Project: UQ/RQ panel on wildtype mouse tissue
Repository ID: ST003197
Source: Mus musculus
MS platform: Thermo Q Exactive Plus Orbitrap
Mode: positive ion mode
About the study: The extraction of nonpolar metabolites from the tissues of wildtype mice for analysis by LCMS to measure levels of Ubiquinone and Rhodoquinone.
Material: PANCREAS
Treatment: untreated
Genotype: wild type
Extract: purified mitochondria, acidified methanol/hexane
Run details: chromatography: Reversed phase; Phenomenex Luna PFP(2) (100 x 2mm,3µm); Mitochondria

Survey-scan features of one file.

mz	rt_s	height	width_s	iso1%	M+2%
926.764	272	2.8e5	4	64	25
603.537	272	2.7e5	9	43	-
874.735	272	2.5e5	4	54	-
959.793	272	2.3e5	3	59	-
764.617	272	2.2e5	3	-	-
822.637	272	2.0e5	4	56	-
800.662	272	2.0e5	4	64	-
759.593	272	1.9e5	4	-	-
837.549	272	1.9e5	5	-	-
780.577	272	1.8e5	2	-	-
615.582	272	1.7e5	6	-	-
757.604	272	1.7e5	5	-	-
706.516	272	1.4e5	5	-	-
833.658	272	1.3e5	4	-	-
856.649	272	1.2e5	3	-	-
857.656	272	1.2e5	4	-	-
607.392	273	2.5e6	3	44	10
850.674	273	1.4e6	4	52	20
652.450	273	6.8e5	3	-	-
937.812	273	3.4e5	4	61	-
705.525	273	3.1e5	5	-	-
837.679	273	1.5e5	4	-	-
610.619	273	1.3e5	10	-	-
954.839	273	1.1e5	2	-	-
624.419	273	9.0e5	2	-	-
700.575	273	5.2e5	5	50	-
807.546	273	3.4e5	3	-	-
714.592	273	3.2e5	4	63	-
644.493	273	2.5e5	4	-	-
804.603	273	1.9e5	5	-	-
808.568	273	1.9e5	3	-	-
844.649	273	1.4e5	6	72	-
728.596	273	1.2e5	4	-	-
641.472	274	3.5e5	2	-	-
632.497	274	1.9e5	2	-	-
719.540	274	1.7e5	5	-	-
772.602	274	1.4e5	6	70	-
624.601	274	1.2e5	9	43	-
769.580	274	1.2e5	2	-	-
696.475	275	4.8e5	2	47	-
